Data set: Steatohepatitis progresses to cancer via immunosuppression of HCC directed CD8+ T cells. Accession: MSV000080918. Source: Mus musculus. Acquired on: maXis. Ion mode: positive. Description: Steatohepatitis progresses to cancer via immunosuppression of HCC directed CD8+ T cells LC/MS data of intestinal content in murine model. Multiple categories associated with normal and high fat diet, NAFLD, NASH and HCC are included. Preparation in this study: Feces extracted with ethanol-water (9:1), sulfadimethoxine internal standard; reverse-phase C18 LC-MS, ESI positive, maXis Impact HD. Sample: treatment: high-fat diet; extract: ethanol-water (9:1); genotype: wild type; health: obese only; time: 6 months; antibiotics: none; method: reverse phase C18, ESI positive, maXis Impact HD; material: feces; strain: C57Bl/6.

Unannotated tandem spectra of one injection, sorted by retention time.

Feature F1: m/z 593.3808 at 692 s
{"peaks": [[593.3836, 999], [352.2458, 180], [590.5201, 101], [591.3889, 65], [590.4606, 57], [590.3939, 50], [369.3091, 43], [546.4360, 43], [591.4712, 43], [533.3655, 39], [337.2865, 38], [155.0738, 36], [354.2596, 34], [544.4754, 32], [248.2101, 32], [351.2993, 32], [213.1601, 31], [252.2625, 31], [201.1230, 30], [278.1835, 30], [142.9342, 29], [334.2385, 29]]}

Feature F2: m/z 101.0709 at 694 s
{"peaks": [[101.0717, 999], [100.5102, 126], [101.5051, 104]]}

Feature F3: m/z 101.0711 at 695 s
{"peaks": [[101.0721, 999], [89.0023, 95], [88.0239, 82], [99.0063, 65], [89.9968, 57]]}

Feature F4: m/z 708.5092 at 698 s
{"peaks": [[708.5109, 999], [663.4526, 751], [607.3884, 556], [495.2667, 487], [439.2012, 357], [551.3269, 322], [608.3903, 238], [664.4592, 236], [383.1376, 215], [496.2688, 189], [440.2080, 154], [327.0754, 130], [552.3307, 130], [184.0721, 92], [665.4531, 82], [609.3909, 76], [706.5263, 54], [384.1455, 48], [553.3352, 46], [554.3339, 38], [355.2639, 32]]}

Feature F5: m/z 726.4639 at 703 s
{"peaks": [[685.4362, 999], [686.4409, 490], [687.4459, 130]]}

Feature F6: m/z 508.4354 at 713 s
{"peaks": [[463.3776, 999], [464.3797, 333], [139.0741, 280], [445.3649, 142], [127.0742, 133], [417.3719, 80], [446.3683, 67], [319.2974, 58], [177.0902, 55], [347.3280, 46]]}

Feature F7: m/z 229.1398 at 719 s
{"peaks": [[229.1415, 999], [186.9809, 299], [198.0546, 166], [221.0617, 161], [146.1161, 143], [149.0706, 138], [121.0746, 120], [166.9847, 120], [190.0999, 101], [215.1165, 101], [148.0878, 97], [145.9532, 87], [162.9911, 74], [146.9494, 69]]}

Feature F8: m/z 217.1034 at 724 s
{"peaks": [[217.1031, 999], [80.9481, 203], [186.0929, 121], [192.9690, 100], [200.9984, 96], [117.9629, 93], [161.0711, 89], [174.1027, 89], [131.0077, 82], [132.0543, 78], [153.9398, 68], [174.9543, 64], [159.0907, 61]]}

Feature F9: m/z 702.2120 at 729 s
{"peaks": [[371.1002, 999], [355.0685, 802], [299.0606, 631], [223.0634, 557], [225.0414, 542], [445.1181, 482], [285.0096, 373], [359.0272, 363], [446.1183, 328], [356.0694, 323], [297.0787, 310], [372.0967, 310], [429.0900, 257], [430.0815, 231], [281.0487, 226], [266.9970, 225], [373.1043, 199], [207.0301, 175], [357.0681, 161], [447.1131, 161], [301.0596, 143], [702.2058, 143]]}

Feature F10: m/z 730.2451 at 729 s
{"peaks": [[727.4749, 999], [728.4756, 639], [730.2495, 568], [727.9719, 557], [184.0708, 343], [728.5332, 305], [685.4276, 273], [686.4509, 169], [726.5069, 128], [704.4767, 123], [713.5570, 119], [536.3771, 116], [395.3510, 97], [321.2471, 87], [392.7766, 87], [563.0961, 87], [199.0249, 82], [392.8510, 82], [333.2868, 77], [381.3101, 77], [564.5452, 77], [310.3133, 75]]}

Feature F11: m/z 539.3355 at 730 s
{"peaks": [[539.3365, 999], [381.2023, 581], [521.3183, 545], [243.0990, 435], [537.3962, 285], [255.1018, 133], [334.1907, 127], [382.2113, 127], [259.0954, 121], [537.5118, 113], [122.1058, 102], [427.2089, 102], [430.2222, 102], [537.3419, 102], [214.0908, 99], [381.1601, 99], [269.1213, 96], [511.3386, 96], [227.1033, 93], [192.0137, 90], [414.2908, 90], [393.2083, 87]]}

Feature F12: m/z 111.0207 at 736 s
{"peaks": [[97.0105, 999], [88.0045, 995], [109.0181, 364], [100.0115, 278], [106.0152, 244], [89.0019, 199], [98.0103, 158], [101.0095, 128], [107.0167, 109], [111.0199, 109], [79.0006, 98], [88.0279, 68]]}

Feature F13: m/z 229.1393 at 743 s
{"peaks": [[229.1389, 999], [184.8844, 165], [189.1158, 100], [145.9667, 94], [142.9893, 91], [145.9504, 84], [83.0609, 78], [84.0447, 71], [133.0647, 68], [149.0622, 68], [181.9774, 65], [187.9781, 65], [173.9734, 45]]}

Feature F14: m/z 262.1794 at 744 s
{"peaks": [[262.1754, 999], [220.8723, 115], [237.0498, 104], [179.1145, 89], [205.1150, 85], [189.1659, 82], [238.8767, 74], [181.0292, 71], [146.0634, 63]]}

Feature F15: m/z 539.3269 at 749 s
{"peaks": [[539.3213, 999], [497.2786, 637], [264.2690, 362], [522.4924, 265], [498.2835, 258], [523.4841, 225], [441.2143, 188], [499.2765, 145], [252.2708, 132], [282.2808, 116], [237.2375, 97], [536.5560, 97], [283.2799, 93], [173.0930, 74], [265.2667, 74], [467.9257, 72], [537.3305, 72], [160.0802, 66], [457.2547, 64], [537.2408, 62], [497.4726, 60], [537.6071, 58]]}

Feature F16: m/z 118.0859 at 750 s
{"peaks": [[118.0852, 999], [94.9407, 63]]}

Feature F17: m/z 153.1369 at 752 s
{"peaks": [[153.1359, 999], [134.0963, 54], [111.0914, 48]]}

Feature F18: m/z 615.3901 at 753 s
{"peaks": [[613.5148, 999], [337.1663, 756], [615.3918, 675], [334.2378, 482], [600.4667, 405], [339.1630, 313], [613.4370, 301], [612.4860, 239], [200.9993, 220], [555.4810, 189], [191.1029, 185], [585.5036, 174], [136.9798, 158], [185.0056, 158], [223.1268, 158], [601.3134, 154], [95.0882, 150], [215.0369, 150], [198.0206, 147], [229.1936, 147], [612.5771, 143], [411.3290, 139]]}

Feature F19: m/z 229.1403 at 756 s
{"peaks": [[229.1370, 999], [129.9732, 175], [186.9808, 145], [145.0650, 142], [184.8863, 127], [119.9692, 116], [141.9839, 104], [118.9668, 97], [149.0697, 93], [209.0618, 93], [115.9626, 89], [202.8962, 78], [189.0946, 71], [204.9744, 63]]}

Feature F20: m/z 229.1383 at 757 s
{"peaks": [[229.1392, 999], [181.9773, 103], [149.0706, 82], [147.9512, 79], [163.9635, 76], [189.1057, 76], [141.9785, 68], [187.9816, 68], [188.9727, 68], [172.0918, 63], [119.9768, 60], [146.9569, 57], [150.0631, 57], [190.1145, 38]]}

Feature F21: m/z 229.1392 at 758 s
{"peaks": [[229.1415, 999], [122.9005, 152], [123.0316, 145], [119.9715, 132], [181.9869, 132], [121.9707, 115], [95.0905, 112], [188.9592, 109], [186.1266, 99], [164.9625, 92], [120.0808, 89], [150.0659, 86], [185.0558, 82], [129.9626, 76], [186.9924, 76], [212.2317, 53], [184.8832, 43]]}

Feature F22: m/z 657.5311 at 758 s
{"peaks": [[655.5251, 999], [654.5139, 93], [655.4535, 92], [261.2166, 63], [567.4937, 60], [166.0788, 58], [380.1929, 56], [260.2652, 54], [655.3415, 51], [487.4082, 47], [337.1656, 45], [555.4463, 45], [278.0816, 43], [284.8151, 43], [655.5948, 43], [102.0721, 41], [636.4910, 41]]}

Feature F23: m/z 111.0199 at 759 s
{"peaks": [[97.0100, 999], [106.0143, 789], [88.0043, 498], [109.0181, 352], [107.0109, 246], [78.9999, 204], [98.0063, 181]]}

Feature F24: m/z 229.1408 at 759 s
{"peaks": [[229.1410, 999], [118.9680, 112], [119.9689, 102], [130.1660, 82], [189.1106, 76], [142.9864, 72]]}

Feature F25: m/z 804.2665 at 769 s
{"peaks": [[804.2603, 999], [801.5550, 307], [633.4950, 253], [800.5359, 240], [118.0959, 182], [184.0746, 178], [507.6896, 153], [800.6010, 149], [429.1131, 141], [409.3162, 137], [87.0428, 133], [478.0866, 133], [324.7185, 129], [241.2562, 124], [371.1255, 124], [801.4614, 124], [478.3357, 120], [801.0483, 116], [253.1043, 112], [631.5986, 112], [99.0449, 108], [128.9470, 108]]}

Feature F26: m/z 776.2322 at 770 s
{"peaks": [[371.1026, 999], [299.0592, 544], [355.0690, 527], [445.1179, 522], [372.1017, 409], [297.0854, 346], [285.0126, 344], [359.0248, 301], [429.0896, 294], [356.0667, 277], [446.1230, 272], [225.0433, 258], [281.0484, 250], [776.2394, 229], [373.0961, 221], [357.0676, 214], [223.0593, 180], [224.0694, 176], [149.0440, 169], [519.1339, 169], [741.1989, 168], [773.5287, 149]]}

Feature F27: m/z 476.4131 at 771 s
{"peaks": [[431.3527, 999], [167.0677, 287], [207.1080, 105], [175.0735, 86], [432.3470, 83], [177.0894, 75], [474.3085, 60], [168.0745, 58], [111.1205, 47], [431.2672, 47], [207.1303, 45], [236.1441, 45], [263.8396, 45], [165.0555, 44], [203.1011, 44], [265.2536, 44], [403.3527, 44], [221.1188, 42], [431.2458, 42]]}

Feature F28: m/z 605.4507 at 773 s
{"peaks": [[605.4445, 999], [603.4958, 539], [603.4107, 279], [602.5319, 253], [585.4882, 184], [503.4200, 177], [352.2524, 145], [587.4995, 134], [602.4678, 123], [603.9280, 112], [173.1279, 95], [307.2596, 95], [590.5274, 91], [570.4907, 89], [197.1216, 87], [417.3765, 87], [375.2768, 84], [244.2057, 82], [586.5214, 82], [175.1169, 74], [322.2870, 71], [588.5172, 71]]}

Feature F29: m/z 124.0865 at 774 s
{"peaks": [[124.0864, 999], [84.0487, 11]]}

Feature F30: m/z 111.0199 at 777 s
{"peaks": [[106.0147, 999], [88.0045, 982], [97.0099, 688], [98.0084, 630], [100.0102, 277]]}
